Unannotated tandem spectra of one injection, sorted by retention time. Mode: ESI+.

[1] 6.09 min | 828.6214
184.0737:7 623.5028:10 631.5554:17 645.4846:93 675.5261:4 758.5661:4 769.4781:100 770.5702:26 816.5781:48 825.9302:5

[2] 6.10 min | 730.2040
184.0734:25 629.5493:100

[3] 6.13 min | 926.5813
184.0733:15 629.5496:7 732.5538:100 806.5679:6 906.5474:6 926.5809:25

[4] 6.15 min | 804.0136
184.0742:88 717.5923:100

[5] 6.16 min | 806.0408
184.0740:67 618.5517:13 621.4816:8 622.4875:40 699.5830:4 717.5897:100 746.4811:40 782.5643:7 783.5694:6 803.5817:35

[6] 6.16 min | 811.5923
184.0738:20 185.0765:5 622.4868:21 717.5859:10 746.4833:19 805.5559:100 806.5688:55 811.5926:79

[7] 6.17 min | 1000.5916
184.0753:8 622.4899:13 641.5495:33 717.5873:9 746.4805:14 805.5563:56 806.5718:60 810.5816:9 811.5944:100 826.5685:38

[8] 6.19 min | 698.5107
311.2587:7 429.3687:6 549.4857:100 690.5057:37 698.5088:11

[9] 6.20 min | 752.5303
184.0725:28 383.2582:17 587.5026:19 605.4857:8 611.5038:20 720.5504:100 728.5330:17 746.5161:35 746.5641:29 752.5241:17

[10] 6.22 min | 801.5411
184.0732:64 185.0761:15 186.0770:5 783.5707:43 784.5754:100

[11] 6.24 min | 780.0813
184.0725:6 385.2730:35 388.2608:15 631.5087:13 759.5714:6 772.5237:100

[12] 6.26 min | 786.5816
184.0728:15 185.0756:5 186.0772:4 598.4874:1 645.4849:1 722.4786:2 781.5533:11 782.5644:1 784.0953:1 786.5858:100

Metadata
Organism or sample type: Rattus norvegicus
Preparation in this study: Lipid extraction from supraspinatus muscle.
Time: 30 days after surgery
Material: supraspinatus muscle
Health: rotator cuff tear
Setting: left shoulder
Study: Metabolomics Workbench ST000666 - GNPS - Rat Rotator Cuff Lipidomics
